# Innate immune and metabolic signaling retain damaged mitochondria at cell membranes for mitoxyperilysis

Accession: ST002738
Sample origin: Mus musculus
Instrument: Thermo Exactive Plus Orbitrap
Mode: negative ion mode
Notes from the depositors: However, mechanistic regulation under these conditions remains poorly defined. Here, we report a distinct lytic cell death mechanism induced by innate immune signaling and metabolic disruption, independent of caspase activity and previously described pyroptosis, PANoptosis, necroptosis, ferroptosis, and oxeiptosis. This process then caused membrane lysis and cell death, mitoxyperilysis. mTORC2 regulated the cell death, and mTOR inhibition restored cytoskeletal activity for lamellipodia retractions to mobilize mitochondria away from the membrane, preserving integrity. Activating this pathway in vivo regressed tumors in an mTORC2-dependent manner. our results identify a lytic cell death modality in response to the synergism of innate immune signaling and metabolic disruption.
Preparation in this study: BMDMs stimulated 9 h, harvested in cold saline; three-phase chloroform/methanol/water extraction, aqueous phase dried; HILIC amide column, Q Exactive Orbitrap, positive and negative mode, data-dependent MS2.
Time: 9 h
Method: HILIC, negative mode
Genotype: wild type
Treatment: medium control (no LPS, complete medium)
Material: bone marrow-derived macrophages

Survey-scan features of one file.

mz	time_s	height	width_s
216.0545	13	4.1e4	20
114.9363	15	8.6e5	248
116.9343	15	3.7e5	248
61.9929	15	2.9e4	18
61.9824	31	2.7e4	8
99.9257	33	2.9e4	10
161.9136	66	7.5e4	126
99.9257	68	2.8e4	28
125.9001	81	1.2e5	33
125.9001	101	1.1e5	15
149.9051	104	5.5e4	101
99.9257	111	2.9e4	10
119.9469	119	8.5e4	60
61.9930	124	3.0e4	15
146.9660	126	5.9e5	126
411.0872	129	3.2e5	15
98.9490	129	1.9e5	13
489.2770	129	1.9e5	13
280.9520	129	8.2e4	13
143.9913	129	4.7e4	18
100.9460	129	4.1e4	13
299.9421	129	3.6e4	10
231.9432	129	2.7e4	45
105.9894	132	3.9e5	10
161.0244	132	2.1e5	15
435.9574	132	1.4e5	10
557.1610	132	7.8e4	13
174.0043	132	5.5e4	13
212.8916	132	3.1e4	10
200.9862	132	2.9e4	13
215.0383	134	2.3e5	12
349.2417	134	2.1e5	12
377.2730	134	9.0e4	7
248.9894	134	8.7e4	12
239.0671	134	8.2e4	15
230.9967	134	7.5e4	12
199.0069	134	5.1e4	12
347.2260	134	4.7e4	10
271.9842	134	4.2e4	7
206.9522	134	3.5e4	12
